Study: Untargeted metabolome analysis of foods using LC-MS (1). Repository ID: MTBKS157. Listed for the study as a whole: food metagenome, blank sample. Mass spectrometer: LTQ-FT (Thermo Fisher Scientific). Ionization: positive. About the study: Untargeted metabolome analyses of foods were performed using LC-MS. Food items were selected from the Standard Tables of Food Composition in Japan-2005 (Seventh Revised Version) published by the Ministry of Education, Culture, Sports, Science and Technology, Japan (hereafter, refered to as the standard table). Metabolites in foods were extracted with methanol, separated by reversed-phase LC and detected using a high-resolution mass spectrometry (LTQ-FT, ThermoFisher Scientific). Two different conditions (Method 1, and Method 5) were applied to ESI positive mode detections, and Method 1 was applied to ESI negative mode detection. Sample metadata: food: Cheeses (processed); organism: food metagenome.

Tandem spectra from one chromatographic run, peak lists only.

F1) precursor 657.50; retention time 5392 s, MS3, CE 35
<mz>220.570 474.483 598.555</mz>
<intensity>3 63 100</intensity>

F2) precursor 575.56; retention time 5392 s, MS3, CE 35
<mz>175.133 177.302 187.052 189.156 221.149 235.217 238.916 245.195 255.285 263.313 297.317 301.386 311.340 313.573 319.456 339.698 501.607 519.692</mz>
<intensity>19 12 10 9 15 10 71 34 11 97 10 25 16 10 100 10 63 12</intensity>

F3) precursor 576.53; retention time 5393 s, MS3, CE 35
<mz>175.205 203.198 205.213 213.274 221.143 235.236 239.056 245.212 255.189 263.370 313.235 319.307 320.117 361.622 488.629 501.658 502.744 519.408</mz>
<intensity>17 14 22 28 19 17 93 24 16 100 14 85 16 13 12 67 19 16</intensity>

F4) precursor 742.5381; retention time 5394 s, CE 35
<mz>601.504</mz>
<intensity>100</intensity>

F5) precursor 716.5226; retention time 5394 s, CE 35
<mz>575.512 699.286</mz>
<intensity>100 5</intensity>

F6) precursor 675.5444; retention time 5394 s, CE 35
<mz>389.372 487.328 535.371 598.383 633.835 657.410 658.568 659.493</mz>
<intensity>5 4 16 17 12 57 100 9</intensity>

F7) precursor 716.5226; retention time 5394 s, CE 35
<mz>555.539 575.504 576.535 699.317 700.417</mz>
<intensity>1 100 36 5 2</intensity>

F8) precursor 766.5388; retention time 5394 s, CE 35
<mz>341.378 625.496 668.610 722.554 723.471</mz>
<intensity>8 100 1 7 5</intensity>

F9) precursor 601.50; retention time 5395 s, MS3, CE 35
<mz>189.225 201.071 203.094 219.382 232.980 245.243 247.318 255.161 261.436 263.276 265.343 301.535 319.321 321.354 323.336 509.510 527.546 545.367</mz>
<intensity>19 4 6 5 5 13 17 4 5 59 100 12 66 8 5 10 49 14</intensity>

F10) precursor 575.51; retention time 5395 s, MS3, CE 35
<mz>175.137 177.306 185.020 189.232 239.051 241.307 245.208 263.115 295.147 307.227 313.240 319.335 359.183 385.295 401.263 411.556 483.439 501.674</mz>
<intensity>17 23 19 9 100 10 19 89 9 19 28 81 10 9 11 14 22 60</intensity>

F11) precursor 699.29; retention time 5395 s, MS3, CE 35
<mz>225.163 251.276 403.282 417.227 463.013 489.345 507.175 549.287 577.593 593.205 595.345 680.343</mz>
<intensity>8 23 14 34 19 19 54 12 12 43 100 12</intensity>

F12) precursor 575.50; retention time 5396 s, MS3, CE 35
<mz>175.136 188.992 191.169 195.211 209.208 238.837 245.377 247.192 249.147 251.307 263.241 283.434 297.040 313.406 317.200 319.377 501.622 519.563</mz>
<intensity>21 5 9 9 7 39 29 6 7 13 100 14 12 22 6 76 41 6</intensity>

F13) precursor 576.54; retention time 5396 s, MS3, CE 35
<mz>175.111 189.306 199.023 213.049 237.262 239.154 245.321 249.160 261.218 263.179 301.413 307.396 319.274 335.362 359.481 390.454 483.522 501.444</mz>
<intensity>41 11 9 8 13 97 31 12 14 68 10 8 100 9 9 8 17 40</intensity>

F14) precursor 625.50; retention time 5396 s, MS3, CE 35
<mz>183.209 194.027 225.358 267.299 281.165 341.331 395.126</mz>
<intensity>2 1 3 4 2 100 1</intensity>

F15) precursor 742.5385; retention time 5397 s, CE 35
<mz>601.525</mz>
<intensity>100</intensity>

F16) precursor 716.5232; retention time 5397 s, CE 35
<mz>575.509 699.216</mz>
<intensity>100 4</intensity>

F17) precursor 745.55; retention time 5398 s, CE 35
<mz>602.550 603.708 604.661 728.124</mz>
<intensity>9 29 100 2</intensity>

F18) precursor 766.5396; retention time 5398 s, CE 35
<mz>359.330 624.938 625.638 722.530 723.525 748.659</mz>
<intensity>1 4 100 11 12 2</intensity>

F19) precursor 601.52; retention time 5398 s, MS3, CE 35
<mz>175.072 185.166 189.072 237.334 245.251 247.279 263.246 265.274 279.069 301.455 303.438 319.204 321.270 339.549 397.580 415.530 427.492 527.586</mz>
<intensity>13 5 5 6 8 26 70 100 5 11 6 60 9 12 4 5 5 47</intensity>

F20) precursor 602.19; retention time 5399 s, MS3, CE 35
<mz>185.098 188.918 207.394 215.203 219.258 235.296 245.311 247.351 249.275 263.361 265.257 277.510 319.315 321.396 339.416 411.527 527.550 545.937</mz>
<intensity>4 5 6 5 6 3 6 45 6 51 100 4 39 20 5 3 35 7</intensity>

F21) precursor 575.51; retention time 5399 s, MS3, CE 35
<mz>189.121 191.335 235.171 239.217 241.367 245.243 247.117 263.295 265.109 277.432 311.372 319.415 335.190 483.747 501.707 519.444 529.739 557.647</mz>
<intensity>17 15 9 34 11 41 9 100 14 10 15 81 11 11 21 30 10 21</intensity>

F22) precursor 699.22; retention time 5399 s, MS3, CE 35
<mz>249.718 264.743 309.241 327.211 329.049 373.542 401.202 417.007 593.201 595.563 600.994 681.457</mz>
<intensity>26 96 94 67 47 63 100 43 77 46 71 47</intensity>

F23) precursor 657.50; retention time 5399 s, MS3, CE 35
<mz>183.962 264.256 280.395 327.931 474.326 598.458 639.532</mz>
<intensity>42 4 3 16 94 100 9</intensity>

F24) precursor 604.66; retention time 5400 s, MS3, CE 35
<mz>195.924 246.255 248.816 263.367 264.217 265.096 266.254 267.566 268.376 321.057 322.073 325.239 339.601 340.511 486.292 512.623 528.467 530.813</mz>
<intensity>25 36 33 41 49 89 100 81 36 95 55 24 40 25 35 29 26 95</intensity>

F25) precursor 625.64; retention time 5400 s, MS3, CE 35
<mz>223.211 239.360 341.326 395.491</mz>
<intensity>2 1 100 2</intensity>

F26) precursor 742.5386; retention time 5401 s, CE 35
<mz>601.511</mz>
<intensity>100</intensity>

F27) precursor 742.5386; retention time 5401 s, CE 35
<mz>601.551 602.550</mz>
<intensity>34 100</intensity>

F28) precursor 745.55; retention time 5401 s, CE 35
<mz>269.337 602.250 603.532 604.617 633.145 657.467</mz>
<intensity>1 12 41 100 1 2</intensity>

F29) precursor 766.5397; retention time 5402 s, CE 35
<mz>341.299 625.551 722.453 723.750</mz>
<intensity>5 100 3 1</intensity>

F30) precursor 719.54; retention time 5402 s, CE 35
<mz>575.699 577.460 578.614 701.464</mz>
<intensity>3 100 37 1</intensity>

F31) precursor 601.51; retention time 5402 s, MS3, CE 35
<mz>173.218 175.125 191.198 221.110 235.215 243.206 245.356 247.242 263.138 265.243 275.161 277.068 319.329 335.254 339.224 509.659 527.597 545.426</mz>
<intensity>14 13 13 13 14 13 31 40 71 88 12 14 86 10 15 14 100 11</intensity>

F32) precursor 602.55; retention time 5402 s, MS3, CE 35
<mz>189.224 207.202 245.174 247.169 263.385 264.218 265.216 266.284 301.334 319.411 320.190 321.351 323.504 339.134 387.623 429.398 527.588 528.680</mz>
<intensity>7 7 23 18 53 11 100 23 13 48 8 18 6 6 8 7 39 14</intensity>

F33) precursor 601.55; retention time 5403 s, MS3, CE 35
<mz>172.949 175.342 177.102 191.056 203.255 236.946 245.177 263.268 265.277 283.545 301.495 319.350 321.272 321.922 491.664 509.635 527.553 543.628</mz>
<intensity>10 7 12 10 8 21 8 46 100 12 7 76 13 7 14 16 38 7</intensity>

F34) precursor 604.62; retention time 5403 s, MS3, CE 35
<mz>199.901 206.342 247.552 250.252 264.252 265.156 266.185 303.415 318.430 319.243 320.443 321.208 321.887 322.605 339.601 340.369 432.447 478.565</mz>
<intensity>23 20 36 39 17 95 18 20 14 31 81 100 30 14 74 62 25 49</intensity>

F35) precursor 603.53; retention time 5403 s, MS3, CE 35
<mz>171.061 176.078 193.166 213.113 247.539 263.250 265.207 265.945 319.090 337.728 339.410 397.244 467.734</mz>
<intensity>16 12 8 20 21 29 100 12 12 20 27 17 9</intensity>

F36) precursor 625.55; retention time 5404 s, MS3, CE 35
<mz>197.244 239.548 267.277 341.348 385.689 394.547 571.713</mz>
<intensity>2 3 1 100 1 1 2</intensity>

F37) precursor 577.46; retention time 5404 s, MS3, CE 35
<mz>224.460 237.493 240.663 246.247 247.261 251.334 265.332 267.066 293.465 303.513 312.935 320.078 321.405 336.455 337.352 423.955 503.612 521.525</mz>
<intensity>17 20 14 15 17 25 100 19 30 15 16 20 13 12 10 18 22 26</intensity>

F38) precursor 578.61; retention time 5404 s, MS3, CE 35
<mz>163.175 178.051 209.195 218.936 221.165 237.200 240.144 242.354 263.306 265.342 266.534 267.277 293.314 302.689 306.293 320.804 503.653 504.894</mz>
<intensity>29 13 66 22 10 95 12 14 31 100 28 38 39 10 58 17 30 31</intensity>

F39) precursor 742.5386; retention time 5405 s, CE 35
<mz>601.575 602.545</mz>
<intensity>100 100</intensity>

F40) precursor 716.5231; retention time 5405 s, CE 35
<mz>555.531 575.695 576.532 577.543 700.221 701.302</mz>
<intensity>1 15 100 79 7 2</intensity>

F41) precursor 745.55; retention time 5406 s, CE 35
<mz>602.505 603.636 604.601 728.313</mz>
<intensity>16 18 100 1</intensity>

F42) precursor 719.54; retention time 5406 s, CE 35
<mz>575.452 577.459 578.630 701.292</mz>
<intensity>3 100 48 2</intensity>

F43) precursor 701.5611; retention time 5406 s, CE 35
<mz>263.035 266.168 330.081 338.355 364.333 447.386 456.283 550.489 564.489 575.290 576.582 613.188 619.282 625.826 642.921 661.006 683.383 684.192</mz>
<intensity>2 14 5 6 100 4 7 3 2 6 20 5 3 5 4 11 52 6</intensity>

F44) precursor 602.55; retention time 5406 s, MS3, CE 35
<mz>175.279 194.182 203.256 245.220 247.261 249.460 263.307 264.231 265.306 266.376 283.608 319.368 320.193 373.474 509.783 527.650 528.801 545.427</mz>
<intensity>10 15 8 12 23 13 57 26 100 28 8 73 18 11 13 26 36 14</intensity>

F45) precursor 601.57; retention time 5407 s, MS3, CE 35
<mz>175.074 177.146 178.911 185.249 195.231 213.090 245.027 247.399 259.454 263.273 265.314 279.079 301.300 303.257 319.350 509.501 527.564 545.585</mz>
<intensity>15 18 9 10 9 15 10 30 28 79 100 10 13 15 72 31 50 22</intensity>

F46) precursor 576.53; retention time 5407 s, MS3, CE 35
<mz>165.102 170.923 214.337 223.289 239.033 240.136 245.452 257.204 263.257 264.401 301.466 302.338 314.575 319.427 398.645 479.714 502.555 540.965</mz>
<intensity>56 31 22 18 42 100 19 57 41 44 36 86 65 61 22 26 48 43</intensity>

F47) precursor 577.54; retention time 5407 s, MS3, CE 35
<mz>175.142 213.315 237.269 239.138 240.244 245.342 247.256 263.336 264.246 265.232 267.282 293.357 295.079 319.233 320.378 390.336 502.696 558.638</mz>
<intensity>11 12 45 73 66 25 11 100 92 59 13 20 12 36 49 14 28 11</intensity>

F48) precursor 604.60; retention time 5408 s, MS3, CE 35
<mz>190.336 205.163 213.184 247.439 251.412 263.222 264.142 265.301 266.302 268.000 319.218 320.417 321.275 339.306 340.430 404.624 512.145 530.587</mz>
<intensity>13 15 14 14 12 16 13 100 87 13 19 24 24 39 14 12 17 34</intensity>

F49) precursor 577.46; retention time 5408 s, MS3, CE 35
<mz>174.738 186.181 187.913 209.072 216.393 219.249 221.179 237.164 239.184 247.277 249.143 251.048 265.371 293.318 320.998 339.519 341.521 521.894</mz>
<intensity>12 22 17 13 50 58 91 31 35 17 19 31 100 20 54 17 13 18</intensity>

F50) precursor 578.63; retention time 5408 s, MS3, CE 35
<mz>236.159 237.257 238.284 239.297 240.195 264.208 265.547 266.400 268.317 301.312 304.474 319.580 321.603 322.240 326.483 337.613 486.488 504.627</mz>
<intensity>16 17 12 46 10 12 50 94 23 43 20 15 7 100 28 38 27 44</intensity>

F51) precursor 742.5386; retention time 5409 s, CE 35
<mz>601.555 602.520</mz>
<intensity>100 66</intensity>

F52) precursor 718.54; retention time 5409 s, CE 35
<mz>576.486 577.557 700.308 701.383</mz>
<intensity>100 50 7 2</intensity>

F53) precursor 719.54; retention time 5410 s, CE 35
<mz>575.574 577.518 578.555</mz>
<intensity>3 100 57</intensity>

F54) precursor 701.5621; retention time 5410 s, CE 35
<mz>244.222 337.259 338.359 357.696 362.960 364.318 365.324 389.406 560.453 575.491 576.529 610.687 612.492 624.271 624.957 682.593 683.497 684.324</mz>
<intensity>4 21 14 6 8 100 30 6 4 4 17 6 10 4 4 12 55 13</intensity>

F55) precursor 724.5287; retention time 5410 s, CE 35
<mz>361.394 364.289 583.494 705.500 706.483</mz>
<intensity>20 100 2 3 12</intensity>

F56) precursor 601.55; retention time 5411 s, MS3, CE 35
<mz>177.089 189.185 207.073 245.279 247.170 249.255 263.171 265.309 303.398 319.471 361.220 415.510 509.686 517.479 527.412 528.085 545.612 583.134</mz>
<intensity>9 16 6 5 29 5 43 100 7 54 5 10 9 18 19 6 47 4</intensity>

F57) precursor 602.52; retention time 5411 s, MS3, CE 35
<mz>175.072 231.254 237.266 245.264 247.491 248.356 249.163 263.306 264.310 265.325 266.292 319.264 320.207 321.238 510.688 527.882 528.629 545.436</mz>
<intensity>9 18 10 16 15 13 12 64 19 100 72 36 11 19 9 73 13 14</intensity>

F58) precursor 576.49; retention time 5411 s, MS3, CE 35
<mz>163.444 175.069 178.929 189.174 192.465 195.258 219.294 222.123 239.135 250.332 263.136 264.285 302.246 319.210 320.421 336.233 372.072 501.857</mz>
<intensity>27 12 20 14 14 11 20 12 27 37 84 100 13 41 41 17 18 46</intensity>

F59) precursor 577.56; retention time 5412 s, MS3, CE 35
<mz>187.265 219.152 227.077 237.222 239.170 240.461 245.147 246.271 247.144 263.306 264.118 265.437 313.231 319.364 320.086 391.439 489.487 502.468</mz>
<intensity>30 32 22 86 43 30 33 27 43 37 100 82 28 35 23 43 32 22</intensity>

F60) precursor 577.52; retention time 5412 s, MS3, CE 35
<mz>171.984 232.324 237.103 238.944 240.298 247.269 257.416 265.248 267.343 295.425 303.397 313.212 320.677 321.363 484.703</mz>
<intensity>14 17 15 29 13 9 15 100 17 29 29 15 27 33 53</intensity>

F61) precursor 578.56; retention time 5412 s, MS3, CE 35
<mz>188.948 209.349 237.160 239.220 240.022 240.812 247.080 248.488 265.418 266.256 267.248 313.506 319.236 320.437 321.351 322.236 485.627 504.853</mz>
<intensity>14 38 67 88 17 16 100 14 100 23 24 40 34 25 40 30 24 82</intensity>

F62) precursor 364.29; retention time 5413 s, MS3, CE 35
<mz>266.415</mz>
<intensity>100</intensity>

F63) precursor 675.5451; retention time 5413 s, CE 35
<mz>321.368 379.332 445.952 468.241 492.482 598.419 645.622 657.594</mz>
<intensity>2 1 1 3 2 6 3 100</intensity>

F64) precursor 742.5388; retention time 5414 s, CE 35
<mz>601.584 602.522 603.644</mz>
<intensity>7 27 100</intensity>

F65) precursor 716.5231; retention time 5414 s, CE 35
<mz>576.491 577.535 700.227 701.279</mz>
<intensity>100 38 7 2</intensity>

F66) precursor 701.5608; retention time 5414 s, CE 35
<mz>266.304 317.319 337.289 346.088 364.265 365.335 441.229 452.959 545.739 552.497 557.643 570.148 576.505 640.499 682.419 683.593 684.368 692.457</mz>
<intensity>6 4 42 4 100 43 8 7 8 5 5 5 12 9 7 62 4 9</intensity>

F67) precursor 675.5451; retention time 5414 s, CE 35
<mz>212.834 243.229 288.297 360.177 417.246 487.721 518.442 519.846 574.438 576.999 589.691 600.440 603.590 618.717 634.077 648.790 658.368 659.746</mz>
<intensity>8 7 6 24 12 5 6 10 6 8 31 8 8 10 15 7 100 39</intensity>

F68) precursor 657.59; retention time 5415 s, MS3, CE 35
<mz>236.391 250.306 474.546 529.687 598.638</mz>
<intensity>18 10 81 10 100</intensity>

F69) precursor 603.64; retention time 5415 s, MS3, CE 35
<mz>178.403 184.355 246.237 247.282 248.108 250.344 263.267 264.255 265.291 266.148 319.347 320.541 321.316 339.429 511.751 527.976 528.613 529.690</mz>
<intensity>19 17 9 13 16 13 15 36 100 40 18 31 29 41 11 10 12 15</intensity>

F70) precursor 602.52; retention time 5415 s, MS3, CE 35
<mz>175.182 236.303 259.252 265.514 320.525 321.492 335.362 507.084 509.600 527.609 528.684</mz>
<intensity>47 32 12 28 36 65 100 32 36 24 12</intensity>

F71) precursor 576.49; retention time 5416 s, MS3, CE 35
<mz>188.944 205.270 239.011 240.050 245.319 249.096 256.480 263.341 264.300 301.316 302.433 313.272 319.368 320.513 334.625 449.946 502.472 558.423</mz>
<intensity>30 22 65 50 23 18 20 100 36 22 24 48 63 50 48 18 62 18</intensity>

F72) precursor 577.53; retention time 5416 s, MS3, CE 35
<mz>217.402 218.892 237.293 238.913 240.068 245.367 249.108 263.225 264.315 265.373 313.245 319.440 320.455 321.341 502.532 503.633 520.375 521.349</mz>
<intensity>17 26 39 24 19 18 17 92 63 68 31 46 100 30 41 38 21 17</intensity>

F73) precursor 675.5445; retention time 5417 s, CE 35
<mz>364.417 419.760 533.511 534.517 598.732 599.568 614.127 657.414 658.206</mz>
<intensity>1 1 1 3 9 1 2 100 6</intensity>

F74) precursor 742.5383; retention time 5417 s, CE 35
<mz>601.708 602.560 603.625</mz>
<intensity>12 42 100</intensity>
